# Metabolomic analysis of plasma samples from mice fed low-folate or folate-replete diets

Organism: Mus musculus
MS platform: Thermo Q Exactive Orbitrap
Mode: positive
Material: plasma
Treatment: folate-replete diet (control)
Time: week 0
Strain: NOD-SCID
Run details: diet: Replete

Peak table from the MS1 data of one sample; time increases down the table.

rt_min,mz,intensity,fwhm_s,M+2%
12.12,307.083,4.3e5,13,-
12.14,250.051,8.0e5,32,-
12.14,798.696,2.3e5,14,-
12.14,259.140,1.4e5,8,-
12.20,212.105,2.4e5,6,-
12.20,235.080,2.1e5,50,-
12.20,556.137,2.0e5,10,-
12.20,798.728,1.8e5,6,-
12.24,172.116,1.6e5,69,-
12.26,164.921,4.8e5,18,-
12.26,803.410,2.8e5,8,-
12.26,762.592,1.8e5,14,-
12.26,617.178,1.6e5,31,-
12.26,773.583,1.6e5,9,-
12.26,354.026,1.4e5,18,-
12.26,130.159,1.2e5,14,-
12.28,212.104,3.0e5,8,-
12.28,735.483,2.0e5,11,-
12.28,806.567,2.0e5,25,-
12.28,130.050,1.8e5,38,-
12.28,163.133,1.1e5,11,-
12.30,142.939,8.2e5,16,-
12.30,262.888,5.1e5,15,-
12.30,212.085,4.7e5,25,-
12.30,176.962,3.6e5,13,-
12.30,136.022,1.9e5,506,-
12.30,215.094,1.9e5,45,-
12.30,212.177,1.8e5,35,-
12.30,158.912,1.5e5,11,-
12.30,198.944,1.4e5,6,-
12.30,135.096,1.4e5,36,-
12.30,864.576,1.3e5,7,-
12.32,276.196,3.5e5,97,-
12.32,137.983,3.0e5,12,-
12.32,168.069,2.7e5,15,-
12.32,152.047,2.4e5,62,-
12.32,290.072,2.0e5,8,-
12.32,212.013,1.6e5,20,-
12.32,87.399,1.2e5,24,-
12.34,813.682,3.7e5,38,-
12.36,755.578,2.7e5,11,-
12.36,151.626,2.3e5,20,-
12.36,133.028,1.7e5,7,-
12.36,121.966,1.5e5,79,-
12.36,193.134,1.5e5,22,-
12.38,212.106,3.5e5,23,-
12.38,220.916,2.4e5,9,-
12.38,785.586,1.6e5,17,-
12.38,103.955,1.4e5,58,-
12.38,212.109,1.4e5,15,-
12.40,213.094,2.6e5,49,-
12.40,811.668,1.6e5,19,-
12.42,212.087,4.6e5,34,-
12.42,194.085,2.7e5,108,-
12.44,210.061,6.5e5,8,-
12.44,822.188,3.2e5,12,-
12.44,279.159,2.7e5,525,-
12.44,193.034,2.7e5,9,-
12.44,853.369,2.3e5,12,-
12.44,814.626,1.6e5,8,-
12.46,365.207,2.1e5,85,-
12.46,312.971,1.9e5,6,-
12.46,787.664,1.4e5,27,-
12.48,814.686,3.1e5,25,-
12.48,158.154,1.7e5,94,-
12.50,789.615,2.3e5,62,-
12.50,235.913,1.9e5,74,-
12.50,202.180,1.8e5,86,-
12.50,257.149,1.4e5,27,-
12.50,407.030,1.4e5,6,-
12.52,236.998,6.6e5,15,-
12.52,256.030,3.9e5,13,-
12.52,230.990,3.1e5,8,-
12.52,297.056,2.7e5,14,-
12.52,274.041,1.9e5,11,-
12.52,135.096,1.7e5,49,-
12.52,290.269,1.6e5,60,-
12.53,194.118,2.2e5,115,-
12.53,126.103,1.8e5,39,-
12.53,212.014,1.0e5,44,-
12.57,228.196,3.2e5,140,-
12.57,116.090,1.3e5,13,-
12.59,86.060,1.7e5,104,-
12.59,402.226,1.1e5,8,-
12.61,128.071,1.6e5,34,-
12.63,70.065,3.8e5,20,-
12.63,344.185,2.9e5,17,-
12.63,155.079,2.7e5,18,-
12.63,168.138,1.6e5,92,-
12.65,163.108,3.1e5,24,-
12.65,177.061,2.0e5,18,-
12.65,376.123,1.9e5,12,-
12.65,189.113,1.4e5,87,-
12.65,177.102,1.2e5,13,-
12.67,248.170,2.7e5,117,-
12.67,803.406,2.4e5,12,-
12.67,803.287,1.8e5,8,-
12.67,808.581,9.7e4,8,-
12.69,165.088,2.0e5,43,-
12.69,381.079,1.7e5,9,-
12.71,125.090,1.0e5,31,-
12.71,171.138,9.3e4,48,-
12.73,241.154,1.1e5,8,-
12.73,257.149,1.1e5,31,-
12.77,165.114,2.3e5,100,-
12.77,193.134,1.5e5,51,-
12.79,137.071,4.9e5,20,-
12.79,110.071,9.6e4,10,-
12.85,155.107,2.3e5,120,-
12.85,142.948,2.0e5,52,-
12.85,130.159,1.0e5,12,-
12.87,109.101,1.6e5,63,-
12.89,143.118,9.7e4,10,-
12.89,74.096,9.3e4,12,-
12.91,84.081,2.6e5,17,-
12.91,853.368,1.2e5,7,-
12.91,217.107,9.4e4,85,-
12.93,372.216,5.0e5,17,-
12.93,144.102,3.2e5,16,-
12.93,183.110,1.6e5,18,-
12.93,162.126,9.6e4,10,-
12.93,125.107,9.4e4,5,-
12.93,784.583,9.0e4,32,-
12.95,433.331,2.4e5,532,-
12.95,803.352,1.1e5,7,-
12.95,116.107,8.4e4,7,-
12.95,142.086,7.5e4,8,-
12.97,910.395,1.6e5,7,-
12.97,803.288,1.1e5,12,-
12.97,309.165,1.0e5,16,-
12.99,812.613,1.7e5,22,-
12.99,164.067,9.6e4,74,-
12.99,190.050,8.1e4,38,-
13.01,212.106,1.9e5,18,-
13.01,163.133,1.6e5,66,-
13.01,220.925,1.5e5,43,-
13.01,135.106,1.5e5,16,-
13.01,164.930,1.4e5,45,-
13.01,391.960,1.2e5,40,-
13.01,111.055,9.9e4,53,-
13.01,241.155,9.6e4,17,-
13.03,250.051,4.7e5,49,-
13.03,405.199,1.6e5,31,-
13.05,175.090,8.1e4,42,-
13.09,910.260,1.5e5,15,-
13.11,789.616,8.3e4,29,-
13.13,128.954,5.5e5,48,-
13.13,144.927,1.5e5,49,-
13.13,123.055,1.0e5,34,-
13.15,396.915,1.3e5,41,-
13.15,135.107,1.3e5,56,-
13.15,212.106,1.2e5,7,-
13.15,208.154,9.2e4,33,-
13.15,814.685,9.0e4,29,-
13.15,135.060,7.6e4,115,-
13.15,331.002,7.5e4,29,-
13.17,192.131,7.7e4,63,-
13.17,212.033,7.4e4,24,-
13.19,382.876,9.9e4,39,-
13.21,115.095,1.1e5,270,-
13.25,304.899,1.0e5,30,-
13.33,400.887,7.8e4,27,-
13.40,260.172,7.4e4,16,-
13.44,308.091,2.2e5,15,-
13.50,246.181,8.3e4,19,-
13.56,130.081,1.3e5,7,-
13.58,147.108,1.5e5,17,-
13.58,147.065,7.6e4,16,-
13.60,315.187,1.4e5,19,-
13.60,191.103,8.1e4,16,-
13.62,210.109,1.2e5,29,-
13.64,251.135,8.2e4,28,-
13.66,148.110,1.9e5,19,-
13.66,136.100,9.9e4,15,-
13.66,337.169,9.5e4,22,-
13.66,80.049,8.5e4,28,-
13.68,129.102,6.7e5,22,-
13.68,359.164,2.1e5,22,-
13.68,177.109,1.3e5,22,-
13.68,226.086,1.1e5,29,-
13.68,267.113,7.7e4,23,-
13.70,90.095,1.3e5,19,-
13.70,154.124,9.9e4,28,-
13.70,331.165,9.2e4,19,-
13.72,209.075,1.2e5,28,-
13.72,130.092,1.1e5,15,-
13.72,199.091,1.1e5,25,-
13.72,192.080,9.0e4,29,-
13.74,231.069,1.4e5,32,-
13.76,358.200,1.7e5,30,-
13.76,207.051,1.3e5,19,-
13.76,363.046,1.0e5,29,-
13.78,225.052,7.7e4,30,-
13.82,212.106,8.5e4,39,-
13.88,975.494,1.4e5,27,-
13.90,910.329,3.3e5,8,-
13.90,975.350,2.5e5,17,-
13.90,803.230,1.9e5,22,-
13.92,853.369,2.6e5,6,-
13.92,853.307,2.3e5,8,-
